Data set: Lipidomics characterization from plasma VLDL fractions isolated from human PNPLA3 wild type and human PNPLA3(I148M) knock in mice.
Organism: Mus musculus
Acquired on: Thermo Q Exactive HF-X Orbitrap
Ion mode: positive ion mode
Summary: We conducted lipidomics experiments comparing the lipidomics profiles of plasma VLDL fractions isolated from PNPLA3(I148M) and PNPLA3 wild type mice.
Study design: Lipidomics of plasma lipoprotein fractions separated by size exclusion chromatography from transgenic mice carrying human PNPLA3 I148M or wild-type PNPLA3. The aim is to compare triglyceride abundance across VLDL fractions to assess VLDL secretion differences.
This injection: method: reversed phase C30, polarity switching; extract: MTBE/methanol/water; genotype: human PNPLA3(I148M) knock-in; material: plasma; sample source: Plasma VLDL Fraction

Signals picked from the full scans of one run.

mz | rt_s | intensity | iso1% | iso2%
1043.9396 | 870 | 6.7e5 | 45 | -
981.8602 | 870 | 5.5e5 | 55 | -
1003.8414 | 870 | 5.0e5 | - | -
963.9069 | 872 | 5.7e6 | 62 | 21
986.8897 | 872 | 4.0e6 | 27 | 8
786.6013 | 877 | 1.1e7 | 51 | 14
758.2223 | 900 | 1.3e6 | 72 | 54
812.6168 | 903 | 1.0e6 | 43 | 14
636.5566 | 935 | 7.3e5 | 43 | -
658.6253 | 947 | 5.9e5 | 50 | -
663.5801 | 947 | 6.4e5 | 44 | -
788.6165 | 952 | 1.1e6 | 52 | 16
605.5840 | 955 | 1.7e6 | 36 | -
610.5402 | 955 | 1.3e6 | 49 | -
832.2413 | 969 | 1.2e6 | 81 | 66
565.5671 | 969 | 6.1e5 | 41 | -
712.6093 | 983 | 5.6e5 | 47 | -
209.1761 | 1003 | 1.5e6 | - | -
764.6405 | 1005 | 5.7e5 | 45 | -
246.1013 | 1012 | 6.3e5 | - | -
226.1743 | 1014 | 5.2e5 | - | -
906.2600 | 1018 | 9.9e5 | - | -
907.2608 | 1018 | 9.6e5 | 83 | 47
813.6850 | 1021 | 1.7e6 | 48 | 14
686.6567 | 1026 | 3.0e6 | 42 | 11
649.6608 | 1026 | 1.2e6 | 43 | -
757.6934 | 1026 | 9.3e5 | 59 | -
691.6116 | 1027 | 3.2e6 | 49 | 13
669.6296 | 1027 | 1.8e6 | 54 | -
671.6421 | 1027 | 9.3e5 | 44 | -
563.4437 | 1027 | 7.0e5 | 39 | -
558.4885 | 1027 | 6.2e5 | 43 | -
552.4778 | 1027 | 5.6e5 | 39 | -
369.3514 | 1028 | 1.2e6 | 27 | -
787.6682 | 1034 | 6.5e5 | 49 | -
766.6560 | 1053 | 5.8e5 | 48 | -
980.2789 | 1057 | 1.1e6 | 86 | 83
961.8315 | 1058 | 9.0e5 | 64 | 23
939.8492 | 1058 | 8.0e5 | 68 | -
967.8807 | 1076 | 3.3e6 | 65 | 55
